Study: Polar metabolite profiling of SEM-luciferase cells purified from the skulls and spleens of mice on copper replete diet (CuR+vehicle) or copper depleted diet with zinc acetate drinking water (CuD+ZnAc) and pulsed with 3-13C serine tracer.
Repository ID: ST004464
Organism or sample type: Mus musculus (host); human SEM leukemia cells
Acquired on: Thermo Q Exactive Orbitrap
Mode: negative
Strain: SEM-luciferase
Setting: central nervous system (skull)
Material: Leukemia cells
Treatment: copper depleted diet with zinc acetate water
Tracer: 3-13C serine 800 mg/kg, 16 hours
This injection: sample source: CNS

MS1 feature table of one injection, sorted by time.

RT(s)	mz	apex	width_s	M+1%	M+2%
839	118.023	8.8e4	34	-	-
839	95.014	7.2e4	8	-	-
840	192.031	7.4e4	74	-	-
840	164.984	6.9e4	25	-	-
840	365.038	6.4e4	13	-	-
841	319.014	2.4e5	25	-	-
841	125.900	2.3e5	14	-	-
841	206.164	9.6e4	126	-	-
841	372.972	9.0e4	36	-	-
841	281.151	8.5e4	82	-	-
841	197.912	6.9e4	34	-	-
843	562.973	1.4e5	29	-	-
843	341.197	8.9e4	60	-	-
843	116.021	6.7e4	29	-	-
843	183.000	6.5e4	21	-	-
844	333.047	3.9e5	26	-	-
844	175.033	1.8e5	12	-	-
844	563.950	1.2e5	28	-	-
844	206.046	8.4e4	25	-	-
844	163.062	6.4e4	5	-	-
845	335.009	7.6e4	16	-	-
845	243.180	7.4e4	38	-	-
845	176.035	6.9e4	41	-	-
845	170.083	6.4e4	18	-	-
846	94.983	1.4e5	12	-	-
846	242.962	7.3e4	27	-	-
847	125.900	2.0e5	12	-	-
847	139.999	1.2e5	98	-	-
847	163.040	7.2e4	81	-	-
847	169.051	6.4e4	21	-	-
848	131.072	1.0e5	33	-	-
848	140.983	9.0e4	31	-	-
848	178.015	8.7e4	112	-	-
848	148.994	7.9e4	109	-	-
848	97.041	7.7e4	40	-	-
848	199.098	6.7e4	27	-	-
850	219.176	8.4e4	62	-	-
850	241.145	7.1e4	13	-	-
850	210.041	6.5e4	27	-	-
850	160.041	6.4e4	11	-	-
851	112.988	6.6e5	9	-	-
851	541.069	1.5e5	20	-	-
851	154.004	1.3e5	18	-	-
851	443.936	8.6e4	9	-	-
852	141.031	6.8e4	51	-	-
853	219.051	6.6e4	15	-	-
853	250.145	6.5e4	7	-	-
854	293.140	1.1e5	150	-	-
854	177.020	8.9e4	39	-	-
854	124.004	7.7e4	15	-	-
855	138.020	1.2e6	32	-	-
855	442.933	3.9e5	21	-	-
857	431.048	2.2e5	21	-	-
857	322.998	7.5e4	46	-	-
859	195.087	9.5e4	22	-	-
859	201.114	6.9e4	27	-	-
859	341.110	6.4e4	16	-	-
860	173.105	1.2e6	22	7	-
861	125.900	2.2e5	14	-	-
861	104.036	7.9e4	46	-	-
861	505.980	7.7e4	11	-	-
862	111.009	1.7e6	4	-	-
862	138.094	3.2e5	22	-	-
862	116.072	8.5e4	40	-	-
862	177.020	7.1e4	9	-	-
862	165.067	6.9e4	26	-	-
864	183.113	2.2e6	22	-	-
864	145.015	1.5e6	151	-	-
864	131.083	2.3e5	22	-	-
864	94.983	1.0e5	32	-	-
864	154.088	8.5e4	9	-	-
864	109.030	7.5e4	32	-	-
865	274.951	1.5e5	65	-	-
865	114.935	8.5e4	39	-	-
865	197.959	8.1e4	58	-	-
865	182.110	8.0e4	22	-	-
865	269.249	7.6e4	16	-	-
865	184.026	7.5e4	20	-	-
866	175.033	1.5e5	13	-	-
866	199.098	9.0e4	33	-	-
866	118.023	7.8e4	20	-	-
866	170.046	6.7e4	19	-	-
866	127.015	6.5e4	18	-	-
866	158.010	6.4e4	14	-	-
867	94.984	7.2e4	5	-	-
868	254.982	1.1e6	15	7	-
868	205.095	1.6e5	20	-	-
868	394.993	8.9e4	35	-	-
868	177.997	6.4e4	13	-	-
870	116.929	1.4e6	94	-	-
870	112.988	7.0e5	9	-	-
870	215.003	2.3e5	59	-	-
870	277.057	2.1e5	16	-	-
870	125.900	1.9e5	26	-	-
870	546.977	1.6e5	22	-	-
870	136.892	1.2e5	58	-	-
870	185.119	8.5e4	20	-	-
870	124.988	6.5e4	14	-	-
871	259.047	2.3e5	18	-	-
871	124.004	8.2e4	22	-	-
872	272.985	1.1e5	24	-	-
872	106.041	9.1e4	20	-	-
873	111.009	1.8e6	12	-	-
873	165.031	7.0e4	42	-	-
874	138.020	1.1e6	6	-	-
874	112.937	1.5e5	18	-	-
874	183.030	6.9e4	12	-	-
874	215.020	6.7e4	12	-	-
874	137.044	6.5e4	18	-	-
875	231.973	8.2e4	22	-	-
877	111.009	1.8e6	25	-	-
877	96.970	1.5e6	54	-	-
877	325.912	1.4e5	14	-	-
877	222.041	7.5e4	93	-	-
877	417.069	6.4e4	65	-	-
878	134.895	3.9e5	80	-	-
878	396.972	2.0e5	19	-	-
878	381.971	1.9e5	31	-	-
879	185.987	5.2e5	35	-	-
879	155.989	9.0e4	28	-	-
879	271.228	7.6e4	133	-	-
879	273.943	6.6e4	9	-	-
879	95.025	6.6e4	12	-	-
879	215.129	6.5e4	14	-	-
880	229.977	1.4e6	34	10	-
880	115.004	9.4e5	53	-	-
880	112.988	5.8e5	18	-	-
880	197.979	2.2e5	9	-	-
880	320.897	9.1e4	15	-	-
880	167.989	6.5e4	6	-	-
882	80.965	1.4e6	45	-	-
882	153.991	1.3e5	26	-	-
882	196.904	1.1e5	66	-	-
882	298.914	8.0e4	47	-	-
882	155.035	8.0e4	62	-	-
882	98.956	6.8e4	29	-	-
884	216.052	8.9e4	38	-	-
884	260.993	7.0e4	37	-	-
884	341.197	6.8e4	52	-	-
885	169.099	6.7e4	8	-	-
886	258.922	1.8e5	230	-	-
886	175.032	1.4e5	18	-	-
886	142.015	9.6e4	89	-	-
887	357.468	1.4e5	28	-	-
887	290.946	7.3e4	41	-	-
888	197.978	2.1e5	45	-	-
888	139.976	8.3e4	78	-	-
888	531.977	8.2e4	18	-	-
890	373.043	1.9e5	17	-	-
890	139.052	9.2e4	122	-	-
891	715.945	9.2e4	26	-	-
891	356.027	8.6e4	15	-	-
892	154.051	8.0e4	9	-	-
892	191.057	7.8e4	82	-	-
892	197.912	6.6e4	11	-	-
893	125.900	2.0e5	20	-	-
893	197.997	2.0e5	17	-	-
893	175.033	1.6e5	15	-	-
894	176.035	7.1e4	32	-	-
894	141.031	6.6e4	28	-	-
897	171.013	6.8e4	15	-	-
897	154.088	6.6e4	17	-	-
899	175.017	1.2e5	9	-	-
899	154.051	1.0e5	51	-	-
900	101.025	1.3e6	52	-	-
900	112.988	5.5e5	12	-	-
900	154.004	1.1e5	17	-	-
900	157.062	9.7e4	53	-	-
900	126.056	7.5e4	19	-	-
900	155.035	6.8e4	13	-	-
901	254.982	6.0e5	17	-	-
901	215.093	9.0e4	78	-	-
901	188.940	8.5e4	44	-	-
901	124.004	8.0e4	20	-	-
901	416.948	7.4e4	52	-	-
901	216.015	7.3e4	20	-	-
901	155.072	7.2e4	24	-	-
901	131.072	7.0e4	52	-	-
903	154.987	7.2e4	14	-	-
905	129.031	1.1e6	305	-	-
905	125.900	1.9e5	9	-	-
905	95.014	8.3e4	26	-	-
905	72.009	7.6e4	44	-	-
905	118.023	7.4e4	29	-	-
905	136.004	6.7e4	37	-	-
906	204.031	6.5e4	31	-	-
907	311.881	1.9e5	31	-	-
907	210.041	7.4e4	31	-	-
907	113.061	7.0e4	33	-	-
907	224.907	6.7e4	8	-	-
908	89.025	1.2e6	47	-	-
908	177.020	1.0e5	35	-	-
908	104.036	6.6e4	11	-	-
910	166.958	7.3e4	7	-	-
911	155.000	8.0e5	136	-	-
911	313.878	1.5e5	31	-	-
911	246.024	6.8e4	19	-	-
912	369.005	1.5e5	19	-	-
912	336.021	9.0e4	45	-	-
913	426.956	1.2e6	20	23	-
913	154.003	1.0e5	19	-	-
913	156.996	8.5e4	148	-	-
914	379.992	1.1e5	21	-	-
914	136.863	6.5e4	24	-	-
915	80.965	1.3e6	21	-	-
915	112.988	6.4e5	8	-	-
915	322.981	4.7e5	22	-	-
915	125.900	1.7e5	12	-	-
915	153.991	1.3e5	31	-	-
915	175.017	1.2e5	7	-	-
915	414.952	9.5e4	13	-	-
915	202.073	8.5e4	61	-	-
915	97.041	8.2e4	86	-	-
915	410.736	7.0e4	8	-	-
915	155.072	6.8e4	15	-	-
917	212.974	2.3e5	22	-	-
917	216.982	2.0e5	12	-	-
917	319.970	1.0e5	18	-	-
917	167.994	9.7e4	40	-	-
917	199.062	6.8e4	26	-	-
918	378.989	6.6e5	18	-	-
918	125.900	1.6e5	8	-	-
918	510.887	1.5e5	16	-	-
918	414.963	1.2e5	19	-	-
918	428.952	1.1e5	20	-	-
918	105.976	8.7e4	16	-	-
918	240.052	8.4e4	60	-	-
918	124.004	7.3e4	11	-	-
918	155.035	7.0e4	9	-	-
918	185.119	6.5e4	38	-	-
919	366.971	5.7e5	26	15	-
919	167.976	3.3e5	18	-	-
919	432.943	1.9e5	20	-	-
919	204.977	1.1e5	11	-	-
919	454.925	8.2e4	19	-	-
919	334.999	7.4e4	29	-	-
919	213.977	7.4e4	12	-	-
919	114.936	7.2e4	8	-	-
919	216.015	7.0e4	20	-	-
919	250.145	6.9e4	16	-	-
920	168.984	3.1e5	26	-	-
920	292.983	1.2e5	20	-	-
920	215.986	1.0e5	31	-	-
920	275.980	9.6e4	19	-	-
920	102.742	9.2e4	20	-	-
920	211.967	8.8e4	15	-	-
920	78.959	7.8e4	116	-	-
920	323.984	7.3e4	14	-	-
920	193.992	7.2e4	12	-	-
921	98.956	7.5e4	19	-	-
923	396.972	1.5e5	20	-	-
925	89.025	1.0e6	21	-	-
925	183.971	1.5e5	22	-	-
925	154.004	1.1e5	21	-	-
925	192.031	6.5e4	81	-	-
926	138.020	1.1e6	64	-	-
926	197.978	1.8e5	21	-	-
926	193.015	7.7e4	114	-	-
926	246.024	7.5e4	12	-	-
926	154.981	7.5e4	8	-	-
926	165.031	7.2e4	16	-	-
927	111.009	1.5e6	6	-	-
927	112.988	5.5e5	15	-	-
927	116.021	7.6e4	31	-	-
928	336.900	8.8e4	9	-	-
928	118.999	7.2e4	51	-	-
928	154.987	7.1e4	24	-	-
930	106.041	2.4e5	4	-	-
931	125.900	1.2e5	9	-	-
931	327.191	7.7e4	20	-	-
931	142.015	7.1e4	11	-	-
932	175.017	1.2e5	18	-	-
932	116.007	6.4e4	15	-	-
933	243.180	8.4e4	29	-	-
933	182.046	7.5e4	8	-	-
933	446.944	6.7e4	16	-	-
933	222.041	6.4e4	22	-	-
934	80.965	1.3e6	15	-	-
934	99.009	1.2e6	60	-	-
934	245.954	3.2e5	20	-	-
934	229.000	1.4e5	18	-	-
934	169.099	8.7e4	26	-	-
934	219.176	7.8e4	78	-	-
934	91.040	7.5e4	84	-	-
934	138.056	6.4e4	31	-	-
935	214.072	7.3e4	18	-	-
935	394.993	7.2e4	21	-	-
935	124.004	6.7e4	20	-	-
937	382.966	6.8e5	21	17	-
937	444.949	5.5e5	22	19	-
937	335.009	2.6e5	25	-	-
937	125.900	1.5e5	9	-	-
938	141.002	1.3e6	18	6	-
938	184.992	3.6e5	21	-	-
938	268.047	8.7e4	35	-	-
939	115.004	8.5e5	36	-	-
939	225.004	2.5e5	34	-	-
939	231.993	1.8e5	15	-	-
939	210.041	6.4e4	18	-	-
940	271.988	2.6e5	18	-	-
941	351.003	9.1e4	19	-	-
941	116.072	8.6e4	98	-	-
943	125.900	1.5e5	28	-	-
943	241.036	8.6e4	93	-	-
943	444.966	8.6e4	25	-	-
943	298.914	7.9e4	82	-	-
943	127.015	7.8e4	22	-	-
943	209.977	6.6e4	61	-	-
945	80.965	1.2e6	12	-	-
945	89.025	1.1e6	13	-	-
945	101.025	1.0e6	9	-	-
945	155.035	8.2e4	74	-	-
945	131.072	6.9e4	24	-	-
945	170.083	6.6e4	20	-	-
946	111.009	1.7e6	19	-	-
946	96.970	1.4e6	22	-	-
946	138.020	1.0e6	21	-	-
946	129.031	9.4e5	60	-	-
946	195.906	3.9e5	147	-	-
946	197.978	1.9e5	47	-	-
946	175.018	1.4e5	25	-	-
946	153.991	1.2e5	20	-	-
946	365.010	1.1e5	18	-	-
946	94.978	7.2e4	7	-	-
947	175.031	9.1e4	27	-	-
948	395.950	1.4e5	15	-	-
950	114.935	8.0e4	132	-	-
951	96.970	1.2e6	15	-	-
951	408.005	1.8e5	18	-	-
951	286.913	1.0e5	84	-	-
952	194.906	2.4e6	145	-	-
952	272.884	5.4e5	82	-	-
952	132.868	2.2e5	197	-	-
952	390.475	9.4e4	31	-	-
952	499.150	9.3e4	67	-	-
953	101.025	1.1e6	18	-	-
953	220.147	8.0e4	27	-	-
953	260.993	7.9e4	77	-	-
953	122.033	6.9e4	25	-	-
953	173.119	6.5e4	33	-	-
954	197.997	1.9e5	95	-	-
954	209.010	7.6e4	62	-	-
954	394.993	7.2e4	48	-	-
954	194.940	6.7e4	18	-	-
955	192.912	1.4e5	74	-	-
955	273.884	1.3e5	66	-	-
955	228.161	6.9e4	13	-	-
957	238.021	9.1e4	89	-	-
957	487.202	6.8e4	20	-	-
958	779.964	2.2e5	31	37	-
958	210.041	6.7e4	13	-	-
959	123.999	1.8e6	40	-	-
959	111.009	1.6e6	15	-	-
959	80.965	1.4e6	57	-	-
959	389.476	4.8e5	21	36	-
959	175.017	1.3e5	29	-	-
959	170.996	1.1e5	25	-	-
959	170.046	6.9e4	44	-	-
959	193.062	6.6e4	36	-	-
959	130.088	6.4e4	40	-	-
960	352.015	7.3e4	25	-	-
961	501.217	7.0e4	36	-	-
961	136.863	6.7e4	36	-	-
961	197.975	6.7e4	16	-	-
961	160.026	6.4e4	35	-	-
963	570.999	7.1e4	49	-	-
965	163.040	6.7e4	56	-	-
966	96.970	1.3e6	34	-	-
967	288.950	1.8e5	85	-	-
967	244.906	7.3e4	39	-	-
967	222.041	6.8e4	20	-	-
967	95.014	6.6e4	34	-	-
970	350.862	9.8e4	56	-	-
970	416.948	8.3e4	65	-	-
970	72.009	7.9e4	51	-	-
970	150.056	7.8e4	98	-	-
970	148.994	7.4e4	44	-	-
970	103.040	6.9e4	14	-	-
970	139.040	6.7e4	35	-	-
970	299.881	6.4e4	31	-	-
971	101.025	1.1e6	16	6	-
971	138.020	1.1e6	29	-	-
971	115.004	8.7e5	29	-	-
971	88.004	7.4e5	45	-	-
971	125.901	1.4e5	24	-	-
971	153.991	1.1e5	54	-	-
971	309.986	6.5e4	12	-	-
972	111.009	1.5e6	5	-	-
972	112.988	4.9e5	7	-	-
972	231.975	1.8e5	28	-	-
972	353.976	1.4e5	26	-	-
972	154.004	1.0e5	45	-	-
972	485.135	8.5e4	55	-	-
973	261.967	3.0e5	22	-	-
974	271.228	7.1e4	33	-	-
976	134.865	1.4e5	88	-	-
976	94.984	8.0e4	16	-	-
977	111.009	1.4e6	7	-	-
978	406.904	1.5e5	88	-	-
979	106.996	3.0e6	20	-	-
